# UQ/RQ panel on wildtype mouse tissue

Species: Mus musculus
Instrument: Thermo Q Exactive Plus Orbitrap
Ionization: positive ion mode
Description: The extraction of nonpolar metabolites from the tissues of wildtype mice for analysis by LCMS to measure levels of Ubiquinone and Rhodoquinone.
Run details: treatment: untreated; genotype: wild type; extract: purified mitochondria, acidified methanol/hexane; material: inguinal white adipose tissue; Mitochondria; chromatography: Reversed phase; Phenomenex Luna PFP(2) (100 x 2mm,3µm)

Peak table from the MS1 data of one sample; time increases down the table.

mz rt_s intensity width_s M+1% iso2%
811.606 10 1.4e4 3 - -
812.509 15 1.8e4 19 - -
652.414 23 1.5e4 2 - -
708.643 23 1.6e4 2 - -
812.514 24 1.4e4 2 - -
709.523 24 1.4e4 2 - -
721.143 25 4.8e4 3 - -
698.280 25 3.2e4 4 - -
657.119 25 1.6e4 2 - -
722.157 25 1.5e4 3 - -
833.248 25 3.6e4 5 60 -
605.097 25 2.0e4 2 - -
653.192 26 2.8e4 3 - -
692.206 26 1.5e4 3 - -
851.265 26 4.8e4 5 - -
893.235 26 1.8e4 2 - -
687.178 26 1.6e4 1 - -
823.119 26 1.5e4 1 - -
901.212 26 6.0e4 2 47 24
765.180 26 3.0e4 2 41 63
705.181 26 2.9e4 1 - -
763.124 26 2.4e4 2 37 -
872.256 26 2.1e4 3 - -
923.203 26 2.0e4 1 - -
853.253 26 1.9e4 3 - -
812.504 26 1.6e4 3 - -
738.451 26 1.3e4 4 - -
694.424 26 2.0e4 4 - -
672.410 26 1.8e4 4 82 -
745.178 26 1.4e4 3 - -
823.110 26 1.4e4 1 - -
731.177 26 4.8e4 2 29 -
751.178 26 3.0e4 3 35 53
648.238 26 2.8e4 2 - -
921.213 26 1.8e4 3 - -
848.311 26 1.7e4 2 - -
733.210 26 1.7e4 3 - -
791.172 26 1.4e4 2 - -
775.125 26 5.3e4 5 27 64
869.275 26 5.2e4 3 36 -
738.151 26 4.7e4 3 - -
837.181 26 3.4e4 3 33 -
891.259 26 2.5e4 3 - -
781.157 26 1.4e4 4 - -
871.252 26 6.4e4 3 - -
691.197 26 5.5e4 2 - -
742.160 26 3.3e4 3 - -
636.186 26 3.2e4 4 27 -
623.670 26 2.2e4 3 - -
621.383 26 1.9e4 1 - -
606.872 26 1.7e4 1 51 -
621.179 26 1.4e4 3 - -
715.208 27 6.0e4 5 - -
847.312 27 5.6e4 5 31 -
885.253 27 3.9e4 4 - -
606.192 27 2.8e4 3 57 -
650.393 27 2.7e4 4 49 -
695.710 27 2.7e4 4 - -
743.169 27 2.6e4 4 - -
747.152 27 2.2e4 3 32 -
605.678 27 2.0e4 3 - -
606.369 27 1.9e4 4 83 -
643.408 27 1.9e4 4 - -
852.266 27 1.6e4 5 - -
792.283 27 1.6e4 2 - -
665.926 27 1.5e4 2 - -
628.885 27 1.4e4 2 - -
697.208 27 4.0e4 3 - -
866.300 27 3.3e4 1 - -
705.716 27 2.9e4 3 - -
965.284 27 1.6e4 3 - -
873.256 27 1.6e4 4 - -
837.552 27 1.5e4 2 - -
760.471 27 1.4e4 4 - -
956.296 27 2.7e4 2 - -
737.157 27 2.6e4 3 - -
780.157 27 2.2e4 3 - -
930.775 27 1.9e4 1 - -
797.229 27 1.7e4 3 - -
776.736 27 1.7e4 3 77 -
955.287 27 1.5e4 1 - -
964.284 27 3.0e4 3 77 -
648.226 27 2.6e4 1 - -
762.148 27 2.1e4 2 - -
734.151 27 2.0e4 3 - -
784.222 27 1.9e4 3 74 -
866.767 27 1.4e4 3 - -
681.222 27 5.2e4 4 39 -
867.277 27 3.2e4 2 55 -
743.161 27 2.9e4 1 - -
784.231 27 2.6e4 2 54 -
776.253 27 2.4e4 3 47 -
687.248 27 2.0e4 2 - -
711.203 27 6.6e4 4 - -
613.162 27 4.6e4 3 40 -
617.171 27 3.9e4 3 - -
605.178 27 3.5e4 4 - -
811.259 27 1.6e4 2 - -
818.597 27 1.4e4 4 - -
628.385 28 2.0e4 3 - -
882.265 28 1.6e4 3 - -
752.529 28 1.5e4 5 - -
643.910 28 1.4e4 3 - -
767.552 28 1.5e4 12 - -
645.243 28 1.3e4 3 - -
627.538 28 2.2e4 3 - -
709.477 28 1.4e4 1 - -
861.750 28 1.3e4 2 - -
650.201 28 2.6e4 4 - -
708.493 28 2.2e4 5 - -
774.602 28 1.8e4 2 - -
672.526 28 1.8e4 4 31 -
730.565 28 1.6e4 3 - -
868.278 28 1.6e4 1 - -
792.256 28 1.5e4 2 - -
744.569 28 1.5e4 4 - -
688.525 28 1.5e4 4 - -
848.302 28 1.5e4 1 - -
846.627 28 1.4e4 9 - -
644.243 29 4.9e4 3 - -
926.759 29 4.8e4 2 67 -
812.491 29 4.7e4 3 - -
612.213 29 4.1e4 3 - -
870.700 29 4.0e4 2 57 -
634.455 29 3.6e4 4 39 -
678.482 29 3.5e4 3 - -
722.505 29 2.9e4 3 68 -
813.517 29 2.9e4 3 40 -
665.464 29 2.9e4 4 - -
760.221 29 2.3e4 1 - -
885.754 29 2.3e4 3 - -
832.240 29 2.2e4 4 92 -
844.695 29 2.0e4 1 - -
642.515 29 1.9e4 3 - -
720.561 29 1.6e4 3 38 -
702.017 29 1.6e4 1 - -
664.216 29 1.5e4 2 - -
813.684 29 6.1e4 3 53 -
914.760 29 3.7e4 1 54 -
732.554 29 3.6e4 3 49 -
676.269 29 3.6e4 3 27 -
792.573 29 3.6e4 3 43 -
898.734 29 3.2e4 2 50 -
746.576 29 3.2e4 4 47 -
858.710 29 2.9e4 1 58 -
952.774 29 2.4e4 1 54 -
628.507 29 2.4e4 4 26 -
912.778 29 2.3e4 2 61 -
812.628 29 2.0e4 1 - -
749.531 29 1.9e4 4 - -
600.472 29 1.8e4 4 - -
818.586 29 1.7e4 1 - -
621.397 29 1.7e4 2 - -
780.165 29 1.6e4 1 - -
717.287 29 1.6e4 1 - -
716.547 29 1.6e4 4 - -
810.273 29 1.4e4 5 - -
830.696 29 1.4e4 2 - -
794.594 29 1.4e4 3 - -
832.594 29 1.3e4 4 71 -
772.595 29 1.3e4 2 - -
696.223 29 5.7e4 3 64 -
716.300 29 4.8e4 1 - -
827.286 29 4.4e4 2 - -
658.259 29 4.2e4 1 30 -
860.759 29 2.9e4 1 - -
648.189 29 2.9e4 1 - -
703.684 29 2.7e4 4 - -
711.709 29 2.7e4 3 - -
940.769 29 2.4e4 2 68 -
702.528 29 2.1e4 4 - -
978.788 29 2.1e4 2 77 -
750.539 29 2.0e4 3 52 -
614.485 29 1.8e4 2 - -
826.167 29 1.5e4 4 - -
632.188 29 1.4e4 1 - -
950.756 29 1.4e4 1 - -
742.545 29 1.3e4 3 - -
663.214 29 4.2e4 3 - -
696.435 29 3.8e4 2 30 -
874.255 29 3.0e4 3 - -
867.284 29 2.6e4 2 - -
626.234 29 1.8e4 2 - -
618.176 29 1.5e4 1 - -
695.207 29 5.4e4 3 - -
909.268 29 3.0e4 3 - -
734.156 29 1.7e4 1 - -
791.560 29 1.7e4 2 - -
889.260 29 1.7e4 3 - -
719.207 29 1.6e4 3 66 -
692.409 29 1.6e4 2 - -
760.162 29 3.4e4 1 - -
600.233 29 3.4e4 1 - -
748.266 29 2.4e4 1 - -
818.597 29 2.0e4 1 - -
762.165 29 1.7e4 2 - -
727.200 29 2.2e4 1 - -
725.275 30 3.6e4 1 - -
726.265 30 2.0e4 1 - -
660.213 30 6.6e4 1 - -
601.156 30 3.4e4 1 - -
949.296 30 2.2e4 1 - -
787.243 30 6.4e4 1 33 -
927.315 30 4.8e4 1 - -
676.185 30 3.6e4 1 - -
836.531 30 3.1e4 1 - -
705.189 30 1.8e4 1 - -
789.229 30 1.7e4 1 - -
749.100 30 5.5e4 1 - -
857.245 30 5.2e4 1 - -
797.202 30 3.9e4 2 - -
611.190 30 3.5e4 3 - -
698.178 30 3.4e4 1 - -
744.275 30 2.7e4 2 - -
963.361 30 2.4e4 1 - -
627.168 30 2.1e4 1 - -
671.116 30 5.9e4 1 - -
655.146 30 4.2e4 1 - -
922.336 30 3.7e4 1 - -
673.117 30 3.4e4 1 - -
917.308 30 3.2e4 0 - -
686.201 30 2.6e4 2 - -
945.324 30 2.4e4 1 - -
612.184 30 1.7e4 3 - -
749.244 30 1.6e4 1 - -
921.321 31 5.0e4 1 - -
696.754 31 4.1e4 1 44 -
629.210 31 3.2e4 1 50 -
657.136 31 2.5e4 3 - -
752.237 31 2.2e4 2 - -
629.719 31 2.2e4 1 74 -
634.135 31 1.4e4 1 - -
737.558 31 6.4e4 1 - -
816.302 31 6.1e4 1 - -
864.326 31 4.1e4 2 57 -
919.316 31 3.2e4 1 - -
816.811 31 2.4e4 1 - -
808.311 31 2.2e4 1 - -
819.820 31 2.1e4 1 136 -
858.297 31 1.9e4 1 - -
737.011 31 6.2e4 1 88 -
857.833 31 3.8e4 1 - -
967.395 31 3.7e4 1 - -
637.340 31 3.4e4 1 - -
938.377 31 3.3e4 1 90 86
748.269 31 3.1e4 1 58 -
974.961 31 2.7e4 1 - -
975.805 31 2.7e4 1 - -
675.232 31 2.5e4 1 55 -
688.267 31 2.2e4 1 79 -
617.727 31 2.0e4 1 - -
675.721 31 1.8e4 1 76 -
862.308 31 1.7e4 1 - -
626.202 31 1.6e4 1 - -
998.678 31 1.5e4 1 - -
925.338 31 1.4e4 1 - -
638.334 31 1.3e4 1 - -
886.362 31 6.5e4 1 62 -
715.563 31 5.2e4 1 - -
835.850 31 5.2e4 1 - -
715.040 31 5.0e4 1 - -
742.766 31 4.9e4 1 - -
847.335 31 4.1e4 1 - -
608.743 31 3.9e4 1 - -
886.875 31 3.9e4 1 - -
698.323 31 3.5e4 1 - -
938.865 31 3.0e4 1 - -
898.352 31 3.0e4 1 - -
715.797 31 2.3e4 1 - -
982.366 31 2.2e4 1 93 -
855.825 31 2.1e4 1 - -
786.280 31 2.1e4 1 - -
764.223 31 2.0e4 1 - -
849.304 31 1.9e4 1 - -
829.297 31 1.8e4 1 - -
873.703 31 1.5e4 1 - -
737.067 31 4.4e4 2 - -
619.733 31 1.6e4 1 - -
873.260 31 1.4e4 1 - -
682.229 31 1.3e4 1 - -
745.267 31 3.3e4 2 51 -
867.326 31 1.4e4 1 - -
728.783 31 1.4e4 1 - -
766.251 31 2.4e4 1 - -
815.695 31 1.5e4 2 - -
859.121 32 4.6e4 1 31 68
621.168 32 1.7e4 3 - -
827.177 32 6.2e4 1 36 73
795.200 32 4.0e4 1 42 -
807.170 32 2.9e4 2 38 33
685.209 32 2.3e4 4 - -
813.189 32 3.1e4 1 35 58
849.155 32 2.2e4 1 44 65
782.249 32 1.9e4 1 - -
766.263 32 3.7e4 1 - -
843.146 32 3.5e4 1 35 97
863.286 32 2.0e4 3 - -
722.504 32 1.6e4 2 - -
778.235 32 1.5e4 1 - -
747.247 32 3.4e4 2 - -
797.214 32 5.0e4 2 - -
606.207 32 2.2e4 1 - -
611.066 32 1.9e4 1 - -
695.094 32 3.8e4 1 34 -
699.190 32 1.7e4 1 - -
689.212 33 3.5e4 2 - -
803.230 33 2.5e4 1 33 -
694.094 33 1.6e4 1 - -
787.244 33 1.6e4 1 - -
630.223 33 6.3e4 2 29 -
932.347 34 1.6e4 1 - -
685.188 34 1.7e4 1 - -
834.241 34 1.6e4 8 - -
716.263 34 2.3e4 2 29 -
837.541 38 1.6e4 4 - -
792.566 38 1.5e4 3 - -
709.514 38 1.4e4 7 49 -
678.480 39 1.6e4 22 42 -
872.728 39 1.8e4 5 - -
722.505 39 1.4e4 5 - -
762.600 40 2.3e4 5 - -
900.744 40 1.7e4 7 - -
616.465 40 2.3e4 3 32 -
835.605 40 1.6e4 11 - -
807.574 40 1.4e4 37 - -
746.572 40 1.4e4 7 - -
626.191 41 1.8e4 1 - -
784.526 41 4.1e4 3 51 -
740.518 41 1.5e4 2 - -
647.362 42 1.9e4 1 - -
623.368 42 4.7e4 2 38 -
872.721 42 1.8e4 4 - -
661.315 42 1.4e4 2 - -
677.288 42 1.3e4 2 45 -
644.497 43 1.3e4 12 42 -
900.752 44 1.3e4 1 - -
602.448 46 1.4e4 2 - -
784.586 47 1.4e4 16 - -
617.436 48 1.5e4 2 60 -
704.517 48 1.5e4 2 45 -
660.490 49 1.9e4 2 37 -
616.465 51 2.6e4 3 36 -
790.557 51 2.7e4 17 - -
840.568 51 3.3e4 2 53 -
791.563 52 1.6e4 17 - -
837.538 53 1.4e4 13 - -
789.468 53 4.8e4 2 - -
810.598 53 2.4e4 21 - -
812.510 53 1.7e4 15 - -
619.519 53 1.4e4 2 - -
798.575 53 1.3e4 1 - -
624.443 53 2.0e4 2 69 -
688.586 53 1.7e4 1 - -
754.520 54 1.8e4 2 - -
602.431 55 2.1e4 2 75 -
908.656 55 3.2e4 2 46 -
746.572 55 1.6e4 5 - -
783.573 56 1.3e4 23 - -
627.538 56 1.5e4 29 - -
630.479 56 1.4e4 3 44 -
811.600 56 1.3e4 20 - -
808.591 57 1.3e4 3 - -
684.203 58 4.0e4 211 - -
675.480 58 1.7e4 3 58 -
658.485 58 1.7e4 1 39 -
810.596 58 3.3e4 44 - -
603.535 58 1.7e4 26 - -
811.589 58 1.4e4 5 - -
759.573 59 1.3e4 31 - -
766.547 59 3.9e4 16 45 -
653.463 60 1.8e4 2 85 -
812.505 60 1.7e4 1 - -
631.452 60 2.0e4 3 - -
836.534 60 2.9e4 28 - -
723.512 61 1.8e4 7 - -
846.622 61 1.4e4 29 - -
631.954 61 1.4e4 3 51 -
722.505 62 3.8e4 5 - -
922.666 62 2.0e4 3 59 -
815.701 62 1.7e4 47 - -
609.440 62 2.7e4 3 68 -
791.560 62 1.5e4 2 - -
671.494 62 1.4e4 3 - -
759.223 62 2.7e4 214 - -
685.205 62 2.6e4 211 - -
837.537 62 1.6e4 8 - -
693.474 62 1.4e4 2 48 -
760.221 62 2.3e4 213 - -
679.483 62 1.9e4 5 - -
702.532 63 1.3e4 6 - -
678.480 63 3.7e4 5 - -
878.642 63 5.3e4 2 47 18
954.789 63 1.3e4 37 - -
627.453 64 2.0e4 1 - -
649.450 64 2.0e4 2 34 -
836.552 64 2.3e4 4 - -
634.454 64 4.1e4 5 - -
726.513 64 1.5e4 3 - -
635.459 65 1.8e4 5 - -
621.392 66 1.8e4 1 - -
